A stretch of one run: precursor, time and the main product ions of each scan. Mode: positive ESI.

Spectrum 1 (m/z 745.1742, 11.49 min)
peak|M/Z|Abundance
1|380.245|11
2|389.250|9
3|409.267|11
4|438.286|14
5|467.308|12
6|505.333|8
7|525.347|10
8|554.369|8
9|679.460|8
10|745.174|999

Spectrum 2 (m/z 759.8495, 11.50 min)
peak|M/Z|Abundance
1|123.041|46
2|137.058|43
3|181.083|33
4|195.098|29
5|197.077|39
6|209.078|29
7|211.093|29
8|255.118|34
9|329.156|35
10|759.849|999

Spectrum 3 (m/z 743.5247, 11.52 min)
peak|M/Z|Abundance
1|123.042|592
2|137.056|580
3|380.246|592
4|409.265|912
5|438.286|999
6|447.291|739
7|467.306|930
8|496.329|876
9|525.349|700
10|737.498|599

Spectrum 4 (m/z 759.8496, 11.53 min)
peak|M/Z|Abundance
1|123.041|64
2|137.056|37
3|181.081|44
4|195.098|39
5|197.077|59
6|209.077|35
7|255.118|44
8|329.158|34
9|385.182|37
10|759.849|999

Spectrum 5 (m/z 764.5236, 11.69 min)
peak|M/Z|Abundance
1|123.041|22
2|137.056|15
3|181.082|15
4|197.077|15
5|237.108|12
6|255.121|18
7|329.157|13
8|438.288|13
9|467.308|14
10|764.523|999

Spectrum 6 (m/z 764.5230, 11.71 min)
peak|M/Z|Abundance
1|123.041|21
2|181.081|13
3|255.121|14
4|329.158|19
5|380.250|11
6|387.195|12
7|467.305|14
8|496.332|14
9|525.348|14
10|764.523|999

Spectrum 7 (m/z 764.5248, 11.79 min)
peak|M/Z|Abundance
1|123.042|9
2|197.078|7
3|329.159|8
4|409.267|10
5|438.289|8
6|467.310|11
7|496.331|12
8|525.352|8
9|737.502|8
10|764.525|999

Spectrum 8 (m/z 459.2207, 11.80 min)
peak|M/Z|Abundance
1|123.041|999
2|137.057|464
3|181.083|599
4|183.063|517
5|195.100|296
6|197.079|559
7|237.110|302
8|255.120|888
9|269.136|379
10|457.345|376

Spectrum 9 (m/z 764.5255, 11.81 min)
peak|M/Z|Abundance
1|123.042|10
2|137.057|8
3|409.268|14
4|438.289|13
5|467.309|10
6|496.333|13
7|525.351|10
8|525.857|9
9|679.461|8
10|764.525|999

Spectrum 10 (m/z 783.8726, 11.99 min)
peak|M/Z|Abundance
1|123.040|21
2|137.057|18
3|181.086|19
4|197.079|26
5|467.308|15
6|554.371|14
7|764.529|13
8|781.409|12
9|781.701|15
10|783.874|999

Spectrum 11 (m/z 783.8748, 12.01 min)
peak|M/Z|Abundance
1|123.042|22
2|137.057|20
3|181.086|16
4|197.080|22
5|211.095|14
6|237.111|14
7|255.120|16
8|403.196|12
9|467.316|15
10|783.874|999

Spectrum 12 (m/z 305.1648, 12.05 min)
peak|M/Z|Abundance
1|91.054|271
2|167.997|223
3|179.071|310
4|247.094|581
5|247.131|240
6|249.108|999
7|249.179|212
8|303.120|388
9|303.151|589

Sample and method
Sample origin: Mus musculus
Instrument: maXis
Preparation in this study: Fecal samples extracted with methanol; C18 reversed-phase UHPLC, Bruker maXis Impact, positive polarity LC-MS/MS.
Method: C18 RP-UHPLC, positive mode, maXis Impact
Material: feces
Extract: methanol
Study: SEED Mouse Fecal
